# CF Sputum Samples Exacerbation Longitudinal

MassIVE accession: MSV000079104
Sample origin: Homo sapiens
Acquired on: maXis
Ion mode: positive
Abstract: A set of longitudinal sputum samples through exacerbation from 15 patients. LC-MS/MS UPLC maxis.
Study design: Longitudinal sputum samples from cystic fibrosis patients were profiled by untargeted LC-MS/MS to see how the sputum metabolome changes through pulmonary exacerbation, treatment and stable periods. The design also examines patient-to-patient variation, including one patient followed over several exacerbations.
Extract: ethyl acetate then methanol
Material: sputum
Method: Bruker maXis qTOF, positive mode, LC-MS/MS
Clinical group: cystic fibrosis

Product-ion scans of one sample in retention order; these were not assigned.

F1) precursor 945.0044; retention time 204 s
139.090(29)
204.092(46)
245.111(44)
366.136(85)
458.266(41)
479.240(41)
499.696(47)
562.753(38)
582.257(44)
594.237(47)
633.292(45)
652.279(33)
710.337(30)
715.343(26)
724.415(34)
742.281(27)
770.258(50)
771.722(44)
778.354(26)
796.617(25)
811.685(28)
841.495(29)
855.122(31)
903.390(29)
930.078(35)
936.139(55)
942.519(32)
945.009(100)

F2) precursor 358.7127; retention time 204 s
120.084(28)
128.086(25)
129.068(25)
129.105(44)
170.062(48)
173.130(74)
174.132(27)
199.194(34)
210.129(24)
237.133(24)
253.919(31)
254.164(100)
261.919(28)
263.152(50)
264.144(25)
272.176(26)
272.886(36)
282.838(25)
290.902(34)
293.132(29)
294.975(27)
299.907(46)
310.371(26)
320.911(40)
326.874(28)
328.128(27)
328.773(34)
336.877(26)

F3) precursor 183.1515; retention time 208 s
88.955(27)
97.990(24)
98.958(24)
101.950(38)
102.016(32)
102.973(23)
106.965(86)
115.969(100)
116.932(40)
116.970(27)
120.956(27)
122.954(28)
124.977(50)
131.987(25)
133.981(56)
134.939(31)
138.951(37)
140.054(24)
140.960(34)
142.984(59)
150.952(28)
156.982(28)
158.973(30)
170.962(36)
172.951(29)
172.977(25)
173.970(33)
176.983(44)

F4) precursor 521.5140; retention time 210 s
101.108(27)
129.105(49)
130.078(27)
159.096(29)
187.142(31)
215.135(26)
249.181(25)
320.893(26)
353.190(27)
367.209(25)
414.903(28)
419.166(30)
428.438(28)
430.182(26)
442.493(38)
442.705(28)
442.998(43)
449.207(28)
451.489(39)
451.514(43)
467.196(26)
496.362(34)
498.495(54)
498.704(28)
498.997(37)
507.501(100)
509.769(26)
519.312(42)

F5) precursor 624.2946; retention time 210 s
91.057(7)
101.076(6)
102.060(7)
129.102(9)
143.124(7)
173.126(8)
201.075(6)
205.085(6)
228.923(7)
244.170(7)
259.092(9)
287.182(6)
316.215(6)
324.131(6)
346.131(9)
363.675(6)
425.132(6)
429.687(8)
453.168(6)
456.270(6)
475.874(6)
477.993(10)
485.144(7)
522.246(8)
522.465(6)
540.011(8)
597.351(7)
622.036(100)

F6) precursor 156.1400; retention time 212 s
88.952(32)
94.937(23)
97.958(30)
98.962(28)
100.959(26)
102.949(17)
106.963(22)
115.971(28)
116.931(70)
116.972(23)
117.939(23)
118.937(28)
119.940(31)
131.076(9)
133.978(100)
134.941(18)
136.942(19)
138.950(26)
142.987(56)
143.985(25)
146.000(20)
149.948(23)
150.012(6)
152.956(19)

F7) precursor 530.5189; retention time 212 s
143.131(54)
201.123(100)
207.080(50)
215.146(56)
259.118(52)
300.924(53)
362.902(51)
364.195(72)
374.911(57)
384.873(53)
390.365(56)
393.179(53)
394.822(65)
409.843(53)
410.254(51)
413.267(71)
424.488(59)
436.213(62)
442.219(59)
450.034(54)
450.836(63)
451.487(69)
453.024(60)
454.189(60)
482.465(56)
512.563(51)
515.695(67)
521.237(55)

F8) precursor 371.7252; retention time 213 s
106.049(41)
124.974(32)
145.099(39)
159.091(53)
170.081(36)
183.151(73)
184.156(42)
187.109(49)
198.137(34)
198.959(35)
202.169(35)
211.148(100)
212.148(34)
214.165(42)
242.894(33)
271.914(34)
276.905(35)
277.130(32)
281.888(34)
282.166(37)
283.109(36)
312.095(32)
312.913(32)
321.917(34)
325.153(33)
327.061(37)
329.990(33)
359.098(32)

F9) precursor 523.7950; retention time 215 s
116.070(63)
120.082(100)
157.136(48)
168.990(40)
171.077(38)
171.119(48)
226.118(45)
229.155(68)
263.144(41)
273.133(34)
305.176(34)
318.187(40)
335.698(39)
357.730(37)
419.847(36)
442.190(36)
442.486(58)
443.002(35)
453.168(36)
466.934(39)
478.722(38)
480.481(54)
481.722(36)
486.135(33)
490.000(41)
498.493(66)
507.503(67)
519.013(35)

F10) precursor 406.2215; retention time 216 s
121.087(16)
129.102(15)
143.119(16)
187.106(15)
209.121(16)
233.928(18)
234.129(16)
270.920(14)
289.938(17)
299.893(17)
300.021(14)
302.176(14)
307.935(14)
321.885(14)
328.899(16)
338.893(16)
348.192(14)
350.170(19)
350.204(16)
352.181(14)
353.062(15)
357.169(18)
376.177(15)
377.919(15)
385.931(16)
393.336(16)
403.712(18)
406.219(100)

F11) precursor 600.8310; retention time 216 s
116.073(100)
120.079(36)
121.080(34)
229.116(42)
272.124(40)
297.194(64)
333.681(41)
334.195(38)
382.219(41)
383.213(39)
417.249(43)
430.734(40)
444.275(40)
452.795(43)
456.325(40)
462.258(36)
469.768(39)
471.797(41)
472.257(86)
474.256(59)
474.395(39)
482.448(35)
487.774(38)
509.872(37)
512.317(38)
517.290(35)
534.631(36)
541.847(37)

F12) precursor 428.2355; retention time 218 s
95.053(10)
120.079(10)
144.081(13)
145.107(10)
166.092(10)
184.110(10)
188.110(13)
199.182(21)
236.134(11)
240.138(12)
253.887(11)
268.159(10)
281.892(11)
294.910(10)
328.138(10)
328.845(11)
333.830(12)
333.910(10)
350.875(10)
364.663(12)
367.732(10)
370.390(10)
376.694(10)
390.944(11)
400.179(10)
425.231(10)
426.196(12)
428.236(100)

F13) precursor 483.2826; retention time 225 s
89.060(19)
124.081(19)
133.089(100)
144.078(91)
153.081(21)
177.112(47)
188.106(52)
202.123(19)
203.084(19)
210.121(21)
221.142(43)
225.122(20)
226.113(22)
243.136(22)
257.180(20)
288.895(20)
358.883(19)
367.885(19)
375.147(23)
386.890(19)
406.847(21)
420.218(19)
426.192(22)
438.694(21)
441.144(18)
464.674(19)
466.530(26)
472.922(22)

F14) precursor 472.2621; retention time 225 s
102.060(27)
107.066(31)
120.080(51)
133.062(31)
133.086(100)
144.087(32)
146.095(33)
168.110(62)
177.114(61)
185.165(27)
199.124(60)
200.131(28)
212.104(29)
221.133(28)
286.149(31)
329.149(27)
339.395(28)
378.166(33)
383.878(29)
384.888(32)
398.143(29)
408.072(33)
413.273(29)
416.672(28)
428.846(46)
463.208(36)
463.958(32)
472.264(80)

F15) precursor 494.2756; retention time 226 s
102.054(9)
102.072(8)
120.088(8)
132.106(15)
133.086(14)
144.077(16)
145.090(7)
146.096(8)
159.113(8)
166.086(10)
177.119(7)
188.101(8)
239.113(7)
246.115(9)
262.116(9)
263.093(9)
367.858(8)
383.316(7)
390.885(9)
391.747(8)
406.795(8)
413.281(10)
437.203(7)
474.507(9)
491.765(12)
491.795(9)
492.276(13)
494.276(100)

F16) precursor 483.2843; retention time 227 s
102.052(50)
116.068(46)
121.084(91)
122.066(49)
124.081(100)
130.067(78)
133.087(91)
144.080(55)
155.045(46)
159.098(49)
163.036(47)
166.099(54)
188.104(46)
273.149(46)
299.159(52)
313.143(44)
348.199(48)
365.237(52)
368.259(50)
371.120(48)
392.792(55)
394.876(51)
399.765(45)
409.030(45)
424.000(49)
438.219(52)
463.247(60)
475.735(50)

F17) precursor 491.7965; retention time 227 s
102.070(39)
122.063(43)
124.077(41)
133.085(100)
134.094(40)
141.164(42)
144.082(43)
177.113(55)
199.127(42)
217.116(43)
230.156(41)
233.174(38)
253.178(36)
283.149(36)
298.874(36)
356.722(42)
358.344(37)
376.381(37)
376.466(43)
394.913(36)
401.478(36)
404.858(57)
405.900(39)
408.728(43)
410.849(42)
423.853(36)
461.736(37)
486.754(37)

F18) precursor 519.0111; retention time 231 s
95.013(54)
102.066(41)
156.103(41)
177.113(51)
187.095(43)
231.102(41)
289.155(45)
368.454(45)
371.651(39)
378.229(39)
404.494(42)
405.379(41)
424.490(50)
432.878(39)
434.088(45)
442.485(100)
451.157(39)
453.176(39)
465.825(43)
473.324(41)
475.258(42)
480.260(41)
480.472(41)
480.997(79)
498.503(53)
507.510(74)
510.007(44)
516.290(47)

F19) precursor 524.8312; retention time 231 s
120.069(46)
121.080(54)
133.088(100)
144.078(50)
155.102(53)
166.091(91)
201.132(60)
232.132(48)
243.170(44)
310.153(52)
344.207(48)
366.813(49)
371.227(48)
391.854(44)
419.839(60)
421.856(66)
430.351(47)
430.797(46)
431.736(52)
488.213(61)
491.826(62)
496.205(75)
501.218(44)
505.778(56)
508.000(49)
508.588(56)
513.501(59)
517.020(55)

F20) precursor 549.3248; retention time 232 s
115.962(31)
129.104(51)
133.088(58)
144.076(46)
155.100(39)
166.091(100)
173.126(24)
177.112(57)
188.106(41)
189.123(34)
199.124(25)
210.121(61)
221.142(52)
232.129(32)
310.662(22)
325.147(24)
372.676(22)
391.889(24)
411.820(25)
457.793(22)
485.293(24)
496.462(23)
498.993(23)
507.516(23)
509.005(25)
517.627(26)
519.023(56)
546.774(22)

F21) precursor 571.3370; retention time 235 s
110.071(53)
129.104(50)
133.089(54)
144.079(50)
166.091(100)
177.113(50)
215.167(44)
273.133(55)
316.158(50)
373.891(46)
398.862(44)
424.406(47)
429.044(47)
433.362(47)
462.861(44)
476.934(50)
493.796(43)
497.829(44)
501.270(56)
509.005(47)
510.529(47)
513.808(46)
517.301(44)
545.002(50)
545.825(43)
551.979(44)
569.240(52)
569.734(44)

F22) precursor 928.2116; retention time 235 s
108.074(57)
201.081(44)
205.094(47)
229.161(52)
234.117(44)
239.088(47)
243.149(59)
283.112(48)
292.097(66)
304.126(61)
411.186(64)
591.195(45)
599.294(47)
635.262(54)
707.407(62)
739.145(54)
739.545(59)
773.725(68)
792.605(51)
793.323(51)
825.659(52)
833.604(45)
840.635(52)
873.717(55)
917.858(67)
923.758(75)
924.030(53)
928.219(100)

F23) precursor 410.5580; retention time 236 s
119.050(34)
132.081(33)
133.088(34)
188.104(39)
190.016(35)
221.146(33)
244.109(37)
250.947(36)
269.915(38)
292.908(41)
300.138(39)
301.140(50)
327.883(39)
329.806(38)
331.935(37)
334.862(36)
336.888(33)
348.892(35)
350.118(35)
351.173(34)
352.878(100)
354.346(47)
354.901(43)
363.205(39)
368.374(33)
370.888(96)
388.888(65)
408.883(35)

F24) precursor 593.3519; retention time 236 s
102.064(22)
116.072(20)
117.093(22)
133.086(38)
144.075(24)
146.067(24)
159.093(22)
166.091(100)
167.099(20)
177.111(28)
184.096(20)
188.105(48)
208.086(21)
210.126(41)
221.143(23)
226.119(22)
249.191(20)
263.148(22)
265.169(20)
405.876(24)
421.843(22)
424.689(22)
457.810(22)
465.310(24)
501.865(27)
543.748(21)
585.889(21)
589.710(26)

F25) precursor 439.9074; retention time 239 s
110.084(42)
144.075(100)
204.049(35)
230.141(37)
276.147(40)
317.160(53)
320.904(37)
321.913(47)
328.972(54)
332.145(55)
341.205(47)
342.891(48)
362.208(44)
365.861(37)
372.890(39)
374.861(39)
381.171(44)
381.857(48)
383.106(39)
384.879(44)
387.806(53)
395.067(38)
398.238(39)
400.848(46)
400.943(43)
437.898(35)
438.237(48)
439.906(90)

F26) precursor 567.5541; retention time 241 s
129.106(43)
172.830(44)
173.093(65)
173.133(66)
174.102(44)
199.152(75)
201.090(100)
217.122(51)
221.140(45)
252.994(50)
288.127(55)
303.135(51)
315.189(43)
353.182(48)
370.834(43)
375.089(49)
413.870(53)
417.713(50)
443.815(42)
449.810(46)
475.158(42)
483.318(50)
492.258(50)
510.012(79)
516.735(45)
520.992(49)
536.994(45)
544.575(50)

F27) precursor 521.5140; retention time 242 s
102.058(45)
106.051(41)
120.077(35)
157.062(36)
159.116(36)
305.162(39)
318.189(40)
321.196(38)
357.147(40)
358.121(37)
360.430(35)
386.471(35)
395.985(35)
401.849(35)
407.365(41)
426.833(44)
433.499(41)
440.823(36)
442.499(35)
451.497(100)
452.511(36)
453.490(46)
463.543(40)
475.830(34)
478.696(34)
498.494(73)
507.505(79)
508.014(40)

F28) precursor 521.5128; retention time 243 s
120.018(41)
129.106(41)
227.150(47)
293.193(37)
354.211(49)
355.096(38)
360.925(41)
366.874(36)
383.196(36)
386.272(41)
388.810(37)
395.471(39)
407.825(37)
422.154(41)
424.481(43)
424.989(61)
427.886(36)
442.494(80)
451.492(69)
452.147(37)
462.802(45)
469.414(45)
498.494(100)
498.997(37)
507.508(98)
508.521(41)
509.257(38)
515.365(45)

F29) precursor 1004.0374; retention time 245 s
154.053(27)
217.125(28)
320.237(20)
366.150(16)
417.253(23)
443.237(14)
449.253(34)
628.249(24)
675.730(26)
768.006(28)
840.686(30)
843.360(21)
878.619(19)
879.633(26)
898.695(19)
907.313(19)
939.942(19)
941.682(21)
943.991(82)
943.999(100)
944.151(25)
944.561(10)
945.020(45)
946.017(17)
946.440(14)
986.124(31)
1001.696(26)
1002.446(20)

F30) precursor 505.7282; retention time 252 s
255.988(29)
301.923(24)
312.186(22)
331.224(30)
363.884(25)
369.961(30)
386.874(32)
388.898(46)
393.905(23)
402.004(25)
402.307(29)
409.807(30)
414.853(24)
419.142(28)
421.153(22)
422.825(22)
427.214(28)
434.187(25)
436.363(22)
438.327(22)
440.204(22)
451.500(28)
456.189(59)
457.196(26)
457.688(22)
483.217(30)
486.921(24)
505.723(100)

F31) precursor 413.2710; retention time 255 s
139.051(29)
151.147(31)
195.042(30)
256.885(28)
256.909(34)
261.880(33)
265.121(32)
270.930(29)
274.905(31)
281.891(36)
283.923(34)
296.872(30)
298.874(32)
299.897(28)
302.148(30)
305.857(30)
310.918(29)
313.390(29)
314.860(62)
316.858(31)
321.385(35)
327.912(29)
334.867(100)
338.911(35)
352.877(82)
368.890(83)
369.857(30)
370.887(58)

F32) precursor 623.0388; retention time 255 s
120.084(26)
140.083(19)
155.080(21)
166.095(24)
187.139(20)
216.138(19)
305.144(19)
380.858(24)
395.356(26)
414.295(20)
428.842(25)
431.839(24)
432.182(21)
474.239(22)
476.838(21)
489.304(23)
490.785(20)
495.226(23)
512.325(27)
512.888(24)
514.706(19)
516.807(19)
517.283(21)
524.742(22)
545.313(27)
554.798(20)
596.957(24)
623.039(100)

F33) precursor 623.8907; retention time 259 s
132.099(8)
142.121(7)
171.116(8)
187.146(31)
201.122(7)
213.167(7)
215.140(13)
217.152(7)
243.170(8)
302.177(12)
336.702(8)
357.187(13)
359.196(10)
390.256(7)
413.253(7)
426.837(7)
448.768(7)
460.381(8)
518.215(9)
521.273(7)
531.763(7)
548.758(7)
555.755(8)
556.407(11)
573.273(7)
589.396(9)
593.815(8)
622.038(100)

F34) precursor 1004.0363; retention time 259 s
168.065(22)
190.063(18)
217.142(20)
243.155(30)
262.132(15)
274.133(16)
281.157(19)
353.182(14)
366.144(25)
460.386(28)
686.262(24)
743.409(19)
763.947(29)
770.672(24)
787.409(15)
864.652(16)
869.769(18)
894.583(27)
906.641(16)
907.750(24)
914.641(15)
933.595(14)
943.998(100)
945.012(43)
946.014(16)
956.907(32)
975.770(17)
1000.147(24)

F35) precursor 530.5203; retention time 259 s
120.077(55)
201.126(45)
202.092(63)
333.103(45)
351.177(45)
352.016(60)
360.188(51)
370.884(50)
371.889(65)
372.238(47)
381.903(55)
390.905(46)
395.483(51)
404.874(50)
406.863(50)
414.841(45)
418.870(48)
422.040(51)
434.874(58)
446.857(49)
454.015(55)
466.800(50)
471.841(55)
497.767(47)
507.489(49)
510.493(46)
513.916(50)
519.013(100)

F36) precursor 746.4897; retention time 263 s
139.090(22)
155.120(21)
157.064(21)
185.162(19)
199.180(29)
200.189(21)
234.059(19)
284.201(99)
298.219(49)
326.209(20)
326.242(35)
343.178(23)
397.285(100)
398.290(28)
408.671(19)
411.297(19)
426.208(23)
455.679(22)
463.229(21)
468.320(26)
476.252(24)
510.371(31)
518.827(20)
553.424(20)
575.315(20)
581.414(23)
585.778(21)
708.721(19)

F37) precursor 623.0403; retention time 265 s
102.056(41)
102.979(47)
215.127(41)
250.071(37)
276.160(37)
310.178(40)
310.220(45)
356.338(37)
370.183(47)
380.877(57)
393.976(78)
402.232(40)
413.282(43)
416.165(44)
451.851(40)
453.206(45)
465.726(39)
467.803(42)
472.805(51)
476.842(39)
478.008(57)
495.810(52)
540.042(37)
541.014(41)
544.928(65)
556.773(40)
591.272(40)
623.039(100)

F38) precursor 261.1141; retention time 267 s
100.992(22)
101.947(41)
115.931(26)
115.967(21)
120.980(24)
133.976(22)
134.948(20)
134.982(23)
164.971(22)
166.963(24)
181.991(20)
182.913(30)
196.990(20)
199.937(21)
200.925(48)
215.027(20)
218.909(21)
218.942(50)
219.948(22)
221.931(24)
230.933(23)
231.933(20)
234.964(31)
236.950(100)
240.935(24)
242.954(22)
254.963(29)
255.969(21)

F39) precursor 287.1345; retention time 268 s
101.952(23)
125.995(17)
127.009(22)
146.908(23)
164.036(18)
165.073(100)
166.043(19)
166.081(67)
168.928(23)
176.896(18)
190.967(17)
192.958(17)
195.919(20)
198.911(32)
201.049(62)
212.923(18)
218.923(20)
219.917(22)
220.963(21)
221.934(20)
224.912(37)
234.891(18)
234.952(17)
252.946(18)
267.915(21)
268.890(18)
270.923(21)
271.920(19)

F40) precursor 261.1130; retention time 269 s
118.909(22)
123.084(26)
127.944(34)
133.986(32)
138.917(24)
142.988(26)
156.999(24)
160.987(23)
163.965(25)
163.993(21)
164.968(29)
182.917(25)
184.937(23)
190.948(23)
194.913(20)
196.920(26)
199.911(24)
200.927(66)
212.928(29)
217.932(25)
218.940(70)
219.937(48)
220.940(19)
233.894(25)
236.951(92)
238.950(24)
248.936(21)
254.962(100)

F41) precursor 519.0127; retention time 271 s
194.937(44)
309.201(35)
343.993(33)
353.867(37)
359.882(31)
386.471(50)
386.886(35)
395.982(39)
422.796(35)
432.488(38)
441.910(52)
442.106(43)
442.496(100)
442.977(33)
443.505(59)
445.822(45)
451.491(35)
454.813(37)
457.035(33)
476.842(51)
480.478(44)
488.481(36)
490.829(40)
493.230(37)
498.493(60)
498.999(37)
507.529(35)
517.314(38)

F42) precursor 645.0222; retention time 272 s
118.086(65)
130.069(45)
135.002(56)
155.082(58)
246.143(67)
300.152(49)
365.252(97)
395.285(44)
423.136(73)
460.809(67)
469.237(55)
485.285(51)
487.738(49)
508.907(70)
512.888(50)
519.458(56)
538.789(47)
549.776(66)
567.783(57)
572.778(49)
574.499(48)
583.785(47)
584.834(56)
586.746(63)
600.800(67)
621.443(66)
633.678(45)
645.017(100)

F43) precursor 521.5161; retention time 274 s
135.006(32)
187.106(38)
195.766(38)
209.098(32)
232.138(42)
266.175(32)
345.342(50)
363.964(44)
386.906(39)
395.487(40)
406.951(31)
406.995(44)
415.379(43)
422.216(43)
425.362(33)
447.841(32)
451.500(67)
454.147(46)
456.848(32)
477.047(33)
478.291(32)
480.484(74)
497.829(36)
498.501(100)
498.999(52)
507.502(86)
510.021(34)
519.318(35)

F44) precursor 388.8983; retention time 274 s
148.990(15)
149.024(19)
152.951(15)
165.070(25)
166.078(21)
193.077(15)
201.050(100)
201.146(14)
202.054(25)
203.044(36)
215.039(16)
235.963(13)
246.881(13)
247.140(16)
259.881(15)
269.919(15)
281.855(18)
291.869(13)
304.866(14)
305.896(13)
306.031(13)
326.385(16)
328.394(16)
329.896(15)
330.891(13)
337.879(16)
356.353(15)
370.874(17)

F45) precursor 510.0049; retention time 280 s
133.087(42)
146.094(43)
177.114(41)
204.024(50)
256.883(45)
369.815(57)
370.890(100)
370.925(46)
386.819(72)
388.905(77)
389.896(37)
414.854(37)
414.907(40)
421.288(44)
424.886(45)
425.834(37)
426.841(40)
428.852(37)
461.445(43)
462.835(39)
463.834(40)
465.288(41)
469.328(36)
470.795(43)
470.834(39)
474.275(46)
484.881(41)
494.283(46)

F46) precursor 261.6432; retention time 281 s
97.992(17)
106.963(19)
133.979(21)
142.988(41)
144.977(19)
147.115(20)
152.953(19)
162.009(25)
178.922(18)
180.945(17)
196.915(20)
200.929(58)
201.002(21)
201.929(17)
203.921(21)
212.928(27)
214.932(29)
216.937(20)
218.939(49)
220.927(24)
221.919(19)
222.905(21)
236.950(100)
237.947(20)
238.080(22)
239.945(22)
242.113(20)
254.961(17)

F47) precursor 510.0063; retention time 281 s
124.084(59)
131.056(71)
133.085(51)
161.141(54)
168.112(87)
177.115(53)
232.924(53)
328.791(76)
371.885(60)
381.421(61)
386.373(50)
388.902(65)
392.323(61)
394.814(66)
397.849(54)
406.385(50)
408.913(55)
413.364(66)
416.847(59)
422.846(53)
430.822(100)
432.824(55)
446.831(65)
451.483(68)
451.851(60)
457.652(55)
462.815(61)
473.225(54)

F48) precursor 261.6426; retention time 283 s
88.951(21)
101.982(21)
116.966(26)
124.972(20)
125.973(20)
132.965(20)
133.961(19)
134.014(19)
142.983(21)
144.000(32)
162.010(19)
181.063(19)
192.958(19)
200.929(70)
201.027(21)
206.921(21)
216.887(22)
219.935(27)
224.936(20)
235.963(22)
236.949(100)
237.949(42)
240.169(23)
252.978(20)
255.959(20)
256.957(30)
259.976(24)
260.125(20)

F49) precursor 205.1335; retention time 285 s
97.992(46)
101.952(53)
111.065(54)
118.069(46)
124.055(55)
124.972(57)
128.993(44)
131.964(42)
134.979(33)
146.969(53)
154.986(45)
155.035(59)
156.994(40)
158.985(63)
164.968(59)
165.011(47)
170.959(100)
172.969(60)
174.951(53)
174.985(34)
175.960(46)
176.973(41)
178.938(36)
182.985(45)
184.940(59)
195.910(47)
196.873(32)
200.889(43)

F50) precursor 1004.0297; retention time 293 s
72.988(11)
107.970(21)
261.131(26)
329.156(20)
335.148(12)
456.300(18)
555.323(8)
570.304(7)
643.828(9)
675.295(15)
746.707(5)
811.600(24)
831.123(30)
845.118(13)
865.612(13)
914.659(12)
943.998(100)
944.082(17)
944.127(18)
944.267(7)
944.979(31)
944.997(17)
945.087(16)
953.887(10)

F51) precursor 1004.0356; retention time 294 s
249.166(27)
339.175(19)
370.202(15)
427.260(21)
475.201(22)
548.315(16)
551.344(26)
670.783(29)
718.748(11)
725.256(27)
739.653(23)
795.814(14)
834.667(10)
835.726(19)
890.688(17)
903.815(27)
905.084(33)
908.074(25)
944.006(100)
944.126(17)
944.561(7)
945.003(61)
945.057(22)
945.987(13)
946.562(16)
946.801(15)
961.586(18)
962.012(11)
